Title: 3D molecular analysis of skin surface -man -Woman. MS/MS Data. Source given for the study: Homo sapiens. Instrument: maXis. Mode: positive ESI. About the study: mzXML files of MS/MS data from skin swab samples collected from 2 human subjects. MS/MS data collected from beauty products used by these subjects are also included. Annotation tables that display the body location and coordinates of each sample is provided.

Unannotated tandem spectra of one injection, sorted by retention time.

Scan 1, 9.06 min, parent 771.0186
above 20% of base peak: 226.9503, 430.9119, 498.8987, 566.8883, 634.8717, 702.8734, 768.4838
5-20%: 265.9632, 294.9400, 362.9215, 427.3322, 743.4681, 746.2919, 751.5952, 753.0032, 759.6952, 767.2543, 768.7596

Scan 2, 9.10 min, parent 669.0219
above 20% of base peak: 128.9556, 158.9667, 200.9588, 226.9461, 265.9601, 267.1393, 294.9350, 312.3022, 362.9250, 430.9038, 566.8916, 650.0292, 656.7287, 659.0338, 662.8804, 666.3632, 666.4572, 667.4552

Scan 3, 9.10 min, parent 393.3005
above 20% of base peak: 120.9893, 154.9226, 226.9501, 243.9337, 269.1854, 325.2283, 325.2749, 370.1125, 380.9426, 391.1690, 391.2241, 391.3162

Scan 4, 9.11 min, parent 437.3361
above 20% of base peak: 184.2002, 231.1567, 235.0571, 242.1719, 268.2950, 270.3127, 294.0132, 310.8833, 320.8691, 372.1593, 383.4125, 392.4056, 411.2855

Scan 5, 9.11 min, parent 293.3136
above 20% of base peak: 158.9639, 160.1316, 226.9541, 273.2245, 274.2215, 291.2299
5-20%: 102.0860, 159.1261, 161.1344, 189.0217, 227.0310, 227.9579, 228.1747, 286.9431, 291.1137
below 5%: 227.2109

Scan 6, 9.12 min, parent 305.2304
above 20% of base peak: 170.9616, 219.0944, 247.0482, 302.8915, 303.1139, 303.2136
5-20%: 303.3315

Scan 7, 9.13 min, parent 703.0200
above 20% of base peak: 226.9502, 430.9106, 566.8888, 701.3946
5-20%: 158.9659, 485.2970, 498.9064, 634.8776, 635.8937, 661.8209, 679.9190, 684.7056, 687.3737, 691.4171, 694.8114, 694.8953, 700.0388, 700.2079

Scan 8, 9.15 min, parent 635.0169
above 20% of base peak: 226.9511, 243.1206, 362.9276, 363.9252, 430.9134, 431.9360, 498.9030, 624.4068
5-20%: 184.8853, 209.0376, 227.9469, 244.9606, 299.1876, 553.3080, 564.9603, 569.3158, 570.0270, 570.3263

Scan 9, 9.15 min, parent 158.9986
above 20% of base peak: 90.9716, 104.0496, 116.9487, 117.0004, 118.0659, 135.9809, 145.0744, 146.0816
5-20%: 105.0403

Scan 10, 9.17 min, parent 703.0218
above 20% of base peak: 158.9624, 226.9523, 294.9333, 362.9249, 430.9169, 431.9192, 498.9076, 500.8945, 566.8856, 634.5047, 700.2408, 701.3782
5-20%: 90.9810, 374.8974, 499.9365, 508.5762, 634.2943, 699.9605

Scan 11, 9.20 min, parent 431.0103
above 20% of base peak: 226.9511, 294.9373, 362.9285
5-20%: 158.9652, 159.9733, 168.1816, 226.9953, 296.9960, 320.8695, 355.1779, 428.2223, 428.3092, 429.1786, 429.2110, 429.3222
below 5%: 228.1329, 363.9267

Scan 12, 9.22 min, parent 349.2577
above 20% of base peak: 126.0933, 164.8440, 226.9503, 234.9262, 282.0004, 282.8229, 286.0779, 302.8674, 304.9693, 305.2543, 329.1911, 347.0876, 347.1552

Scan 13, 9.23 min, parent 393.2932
above 20% of base peak: 158.9607, 226.9596, 256.9654, 326.0221, 327.9289, 391.0632, 391.1104, 391.2796

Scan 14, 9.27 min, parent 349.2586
above 20% of base peak: 197.9772, 205.1660, 218.1850, 226.9559, 265.9534, 347.1421

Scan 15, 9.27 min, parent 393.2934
above 20% of base peak: 226.9439, 227.9581, 270.9803, 290.1535, 325.1347, 362.1782, 391.1866, 391.2474

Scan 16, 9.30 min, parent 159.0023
above 20% of base peak: 117.1099, 119.0558, 131.0677, 133.0798, 145.0719, 146.0825
5-20%: 150.9440

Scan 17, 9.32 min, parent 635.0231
above 20% of base peak: 158.9590, 226.9513, 362.9267, 430.9157, 498.9038
5-20%: 276.1171, 370.8859, 431.9270, 432.9114, 479.2101, 520.9077, 566.8873, 567.9046, 569.3176, 598.4116, 598.8790, 601.7551, 622.1457

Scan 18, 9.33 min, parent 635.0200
above 20% of base peak: 158.9597, 226.9525, 294.9370, 362.9266, 430.9149, 431.9244, 632.1123, 632.4348, 633.4404, 633.4471
5-20%: 90.9713, 185.9295, 261.1245, 336.9206, 432.8820, 498.9186, 570.3295, 608.7493

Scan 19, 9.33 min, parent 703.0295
above 20% of base peak: 158.9646, 226.9502, 430.9123, 566.8896
5-20%: 362.9256, 498.8962, 565.8854, 566.8188, 567.8970, 568.8890, 634.8576, 635.8723, 671.0081, 699.0215, 699.3696, 699.4581, 699.5257, 701.4498

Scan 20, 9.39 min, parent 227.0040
above 20% of base peak: 158.9638, 182.1055, 186.1281, 198.1204, 212.1327
5-20%: 197.1079

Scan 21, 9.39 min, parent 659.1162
above 20% of base peak: 134.9989, 216.9235, 227.9496, 244.1765, 362.9253, 395.7633, 447.9013, 457.9960, 474.9607, 493.8553, 521.2493, 539.3963, 566.8866, 575.3024, 576.9117, 591.3810, 612.0443, 657.3705

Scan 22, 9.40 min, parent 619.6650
above 20% of base peak: 132.9907, 134.9991, 159.9633, 213.0090, 226.9467, 243.9436, 265.9575, 270.9887, 437.2245, 465.2165, 472.9341, 519.3890, 548.3950, 578.3660, 599.3822, 617.3331, 617.4409, 617.5456

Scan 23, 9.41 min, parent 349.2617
above 20% of base peak: 160.1345, 306.2323, 307.2498, 345.0302, 347.1251, 347.1548, 347.1956

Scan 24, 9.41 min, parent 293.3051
above 20% of base peak: 102.0843, 158.9649, 160.1320, 161.1281, 226.9523, 291.1347
5-20%: 160.8705, 231.2419, 273.2193, 291.1856, 293.3081

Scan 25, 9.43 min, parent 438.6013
above 20% of base peak: 125.0544, 186.2178, 216.2590, 242.2807, 256.2963, 268.3019, 270.3109, 271.3250, 298.3492, 300.9800, 301.0525, 337.1957, 371.1621, 387.1780, 395.0079, 436.4924, 436.7793

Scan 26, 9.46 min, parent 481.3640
above 20% of base peak: 146.0012, 217.1055, 337.1373, 357.1157, 413.2496, 438.1693, 439.1334, 441.1285, 442.1207, 478.7933, 479.3333

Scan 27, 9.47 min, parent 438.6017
above 20% of base peak: 174.9360, 212.2369, 226.9472, 240.2715, 242.2834, 260.1164, 265.9699, 270.3194, 298.3482, 301.0486, 304.9656, 349.1663, 356.2433, 358.1611, 370.8977, 391.1967, 418.0428, 436.4831

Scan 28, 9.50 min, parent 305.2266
above 20% of base peak: 172.1054, 231.0902, 238.9072, 266.0575, 303.1063, 303.1342

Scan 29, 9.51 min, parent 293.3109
above 20% of base peak: 158.9599, 160.1330, 226.9488, 274.2198
5-20%: 86.8647, 112.1216, 140.1066, 145.8855, 161.1382, 251.1522, 291.1375, 291.2190

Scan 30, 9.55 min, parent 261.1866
above 20% of base peak: 172.0903, 190.8953, 259.1094, 259.1600
5-20%: 179.2043

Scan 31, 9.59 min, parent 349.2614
above 20% of base peak: 200.1503, 279.9194, 282.9836, 337.8717, 347.1591

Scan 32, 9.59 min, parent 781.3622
above 20% of base peak: 226.9506, 336.9288, 362.9245, 379.9108, 380.0077, 406.9517, 472.9206, 676.8676, 690.8212, 695.8190, 735.8514, 738.9580, 744.2462, 745.5205, 754.8572, 762.1671, 778.5170, 779.5179

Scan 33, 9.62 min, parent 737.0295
above 20% of base peak: 111.1063, 158.9674, 226.9509, 259.9271, 306.2039, 308.1846, 362.9272, 397.2289, 430.9083, 449.3520, 473.8899, 566.8831, 567.8814, 670.4425, 702.8901, 722.4572, 735.3058, 735.4448

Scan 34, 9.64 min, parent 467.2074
above 20% of base peak: 158.9607, 193.0977, 226.9514, 265.9633, 270.9873, 274.1143, 334.7083, 351.9791, 357.1492, 401.1606, 431.0802, 431.8406, 436.8621, 464.2466, 464.2937, 464.5116, 465.3340, 465.5074

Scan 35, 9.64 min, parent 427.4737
above 20% of base peak: 185.1162, 203.1279, 226.9498, 315.2534
5-20%: 97.0634, 97.1045, 121.1007, 123.0731, 139.1126, 186.1220, 227.2322, 297.2429, 298.2437, 299.3562, 316.2538, 362.9252, 425.2859, 425.4888

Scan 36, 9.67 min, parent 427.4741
above 20% of base peak: 139.1101, 185.1168, 186.1227, 203.1272, 226.9501, 297.2418, 315.2516, 425.2823
5-20%: 91.0513, 97.1085, 113.1310, 121.1014, 131.0816, 139.1358, 204.1292, 298.2488, 362.9241, 425.4909

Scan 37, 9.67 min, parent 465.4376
above 20% of base peak: 123.9399, 158.9607, 226.9564, 238.2498, 243.9403, 329.2417, 430.9191, 449.3763, 462.1698, 462.8929, 463.1584, 463.2856, 463.7742
5-20%: 127.0424, 303.1411, 457.9535, 461.0712, 461.4216

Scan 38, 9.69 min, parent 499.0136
above 20% of base peak: 226.9498
5-20%: 158.9617, 227.9530, 228.9718, 362.9269, 388.8507, 430.9097, 458.9540, 460.0416, 497.2499, 497.3183
below 5%: 119.0798, 239.0548, 305.1566, 320.8619, 364.9365, 364.9745, 497.3716

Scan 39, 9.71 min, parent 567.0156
above 20% of base peak: 226.9503, 294.9381, 362.9281, 430.9143
5-20%: 128.0378, 158.9626, 184.8895, 280.1589, 298.9671, 315.1498, 345.0850, 363.9323, 407.4413, 498.9095, 524.3605, 562.3995, 565.2871, 565.3855

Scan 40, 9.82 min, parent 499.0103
above 20% of base peak: 226.9525, 362.9272, 430.9140
5-20%: 90.9754, 158.9622, 291.2261, 295.9374, 298.0221, 343.9294, 363.9214, 364.9276, 366.9847, 427.1977, 431.9134, 432.9160, 463.7795, 496.3434, 497.4433

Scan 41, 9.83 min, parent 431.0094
above 20% of base peak: 226.9500
5-20%: 158.9648, 227.9539, 292.9232, 361.1049, 362.9264, 363.1570, 371.2205, 428.3010, 429.3195
below 5%: 228.9513, 294.9499, 298.0362, 363.2935, 363.9840, 375.1948, 389.0950, 415.2544

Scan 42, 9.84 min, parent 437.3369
above 20% of base peak: 186.2206, 198.9926, 252.8806, 270.3167, 270.9812, 298.3417, 419.3268, 434.6698, 434.7071, 435.2590, 437.3423
5-20%: 336.0388

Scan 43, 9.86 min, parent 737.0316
above 20% of base peak: 226.9559, 265.9619, 291.9397, 336.9326, 362.9220, 363.9433, 381.2967, 384.2473, 430.9142, 431.9360, 607.2646, 664.4499, 690.8248, 699.9665, 702.8885, 733.6406, 734.4781, 735.4881

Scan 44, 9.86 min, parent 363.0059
above 20% of base peak: 133.0802, 158.9635, 226.9498, 281.8836, 294.0512, 361.1464
5-20%: 209.0348, 227.9587, 249.0634, 265.0981, 294.9663, 301.1250, 360.3828, 361.1141, 361.1802, 361.2209

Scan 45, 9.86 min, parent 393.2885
above 20% of base peak: 191.0600, 226.9511, 228.9541, 241.0250, 260.8810, 265.9573, 323.1582, 325.9900, 391.1953, 393.2935

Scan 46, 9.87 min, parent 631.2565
above 20% of base peak: 226.9512, 362.9250, 430.9173, 431.9088, 510.2693, 628.3964
5-20%: 158.9632, 185.8838, 294.9421, 300.9590, 305.0979, 331.7736, 354.8966, 401.9420, 566.1335, 566.8959, 566.9291, 629.4082

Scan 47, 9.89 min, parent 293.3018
above 20% of base peak: 142.1198, 158.9640, 160.1311, 226.9493, 273.2147
5-20%: 161.1354, 222.1087, 226.9833, 227.7543, 227.9555, 291.1445, 291.2328
below 5%: 227.1182

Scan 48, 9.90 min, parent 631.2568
above 20% of base peak: 136.0413, 158.9626, 226.9523, 362.9273, 430.8616, 430.9135, 431.9113
5-20%: 90.9754, 158.9809, 357.9621, 405.1319, 423.9308, 595.3508, 598.3985, 601.8835, 608.7366, 628.3734, 629.5037

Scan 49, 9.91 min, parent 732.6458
above 20% of base peak: 226.9528, 362.9283, 430.9156, 698.4894, 698.9864, 699.4868, 728.4764
5-20%: 158.9583, 216.9208, 227.9828, 447.9142, 498.9034, 671.7733, 699.9864, 717.2056, 728.9853, 729.5170, 730.8018

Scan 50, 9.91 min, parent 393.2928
above 20% of base peak: 129.9814, 226.9520, 256.9561, 259.9115, 343.2141, 362.9218, 391.1501
5-20%: 283.1076

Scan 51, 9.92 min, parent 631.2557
above 20% of base peak: 90.9774, 136.0391, 158.9634, 226.9512, 294.9367, 317.8194, 362.9259, 430.9168, 628.3740
5-20%: 159.9685, 179.9695, 248.1601, 293.9969, 405.1282, 411.1131, 566.8896, 596.3323, 628.4300

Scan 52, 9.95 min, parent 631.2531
above 20% of base peak: 90.9780, 135.0639, 136.0393, 158.0142, 158.9649, 184.8927, 226.9494, 227.9500, 271.0633, 327.8828, 362.9247, 404.1158, 430.9153, 430.9654, 498.9004, 527.2363, 628.3813, 629.3843

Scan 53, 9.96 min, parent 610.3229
above 20% of base peak: 134.0162, 151.0472, 270.9740, 336.9203, 355.0700, 356.0724, 362.9146, 404.9091, 406.9432, 474.9382, 477.3887, 489.0662, 528.2372, 576.3778, 577.1262, 579.3719, 608.3693, 610.3289

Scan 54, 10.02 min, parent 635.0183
above 20% of base peak: 90.9773, 158.9618, 226.9514, 294.9346, 362.9299, 362.9595, 387.9967, 430.9123, 431.9206, 433.8734, 498.8998, 500.9109, 553.2839, 566.8870, 571.3249, 593.3911, 599.3869, 633.4624

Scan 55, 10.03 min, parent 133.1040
above 20% of base peak: 106.0666, 118.0509, 133.1009

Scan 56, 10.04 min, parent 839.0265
above 20% of base peak: 226.9489, 362.9233, 430.9214, 702.8814
5-20%: 252.8805, 301.0561, 363.9498, 366.9050, 381.2969, 400.8942, 498.8918, 566.8804, 620.5306, 625.7854, 654.8587, 703.8676, 755.8095, 815.3396

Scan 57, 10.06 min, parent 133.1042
above 20% of base peak: 105.0426, 106.0647, 107.0402, 117.0480, 119.0476

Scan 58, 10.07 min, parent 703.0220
above 20% of base peak: 242.9226, 430.9180, 698.9785, 699.4854, 699.9911
5-20%: 158.9686, 226.9465, 243.9470, 252.8776, 284.8582, 296.9486, 362.9236, 432.9239, 498.9005, 619.8921, 670.0324, 699.0415, 700.0729

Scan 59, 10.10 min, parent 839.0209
above 20% of base peak: 226.9493, 265.9738, 307.0756, 362.9268, 430.9149, 446.8878, 498.9895, 702.8643, 703.8892, 772.8396, 804.8468, 808.8934
5-20%: 227.9560, 363.9272, 566.8862, 711.9993, 770.8607, 771.8512

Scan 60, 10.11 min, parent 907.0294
above 20% of base peak: 226.9519, 312.9924, 320.7664, 362.9232, 401.9305, 430.9137, 498.8914, 566.8777, 583.8769, 635.8646, 729.0405, 770.8502, 785.5350, 793.4174, 883.9806, 885.3180, 885.8170, 902.6828

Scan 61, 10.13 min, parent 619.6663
above 20% of base peak: 155.0693, 158.9886, 216.9240, 226.9516, 304.9700, 357.0747, 362.9324, 381.3050, 417.9958, 422.2861, 430.9194, 549.1226, 551.5356, 582.4601, 586.8621, 616.1398, 617.1378, 617.6154

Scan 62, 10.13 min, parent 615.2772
above 20% of base peak: 158.9677, 184.8873, 226.9518, 231.0002, 245.1075, 313.2673, 320.8630, 326.9683, 357.0709, 381.3633, 447.8979, 479.0507, 491.8068, 545.1807, 566.8877, 611.9815, 613.3380, 613.3851

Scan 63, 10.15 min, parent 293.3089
above 20% of base peak: 142.1208, 158.9641, 160.1373, 226.9512, 273.2211, 291.2164
5-20%: 90.9717, 143.1283, 160.1623, 206.9862, 223.1333, 227.0466, 227.1066, 227.9500
below 5%: 274.2169

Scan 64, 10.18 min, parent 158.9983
above 20% of base peak: 145.0781, 146.0824, 146.0957, 157.0801
5-20%: 157.1349

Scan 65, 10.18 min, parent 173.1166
above 20% of base peak: 130.0405, 133.0711

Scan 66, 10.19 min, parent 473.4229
above 20% of base peak: 158.9584, 158.9785, 213.0729, 238.9508, 268.1196, 270.9762, 316.9296, 330.9411, 336.9219, 402.9445, 413.3145, 425.1773, 458.9935, 461.1956, 471.2315, 471.2698, 471.3260

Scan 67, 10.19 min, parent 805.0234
above 20% of base peak: 226.9509, 243.9499, 265.9694, 294.0276, 329.2458, 333.9557, 362.9249, 390.8552, 430.9086, 459.8422, 478.8283, 566.8822, 737.1806, 737.3535, 772.8448, 774.5327, 775.0699, 786.2436

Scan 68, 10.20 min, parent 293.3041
above 20% of base peak: 158.9632, 160.1291, 161.1356, 162.1246, 226.9484, 251.1527, 273.2195
5-20%: 90.9736, 160.2075, 160.8276, 161.2063, 223.0974, 253.8876

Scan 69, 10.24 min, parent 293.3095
above 20% of base peak: 158.9648, 160.1317, 226.9533
5-20%: 156.9848, 161.0796, 225.1013
below 5%: 251.1521

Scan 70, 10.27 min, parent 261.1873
above 20% of base peak: 147.0923, 222.8895, 259.1398, 259.1679
5-20%: 258.7741

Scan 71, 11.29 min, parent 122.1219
above 20% of base peak: 107.0821, 108.0716, 116.9900
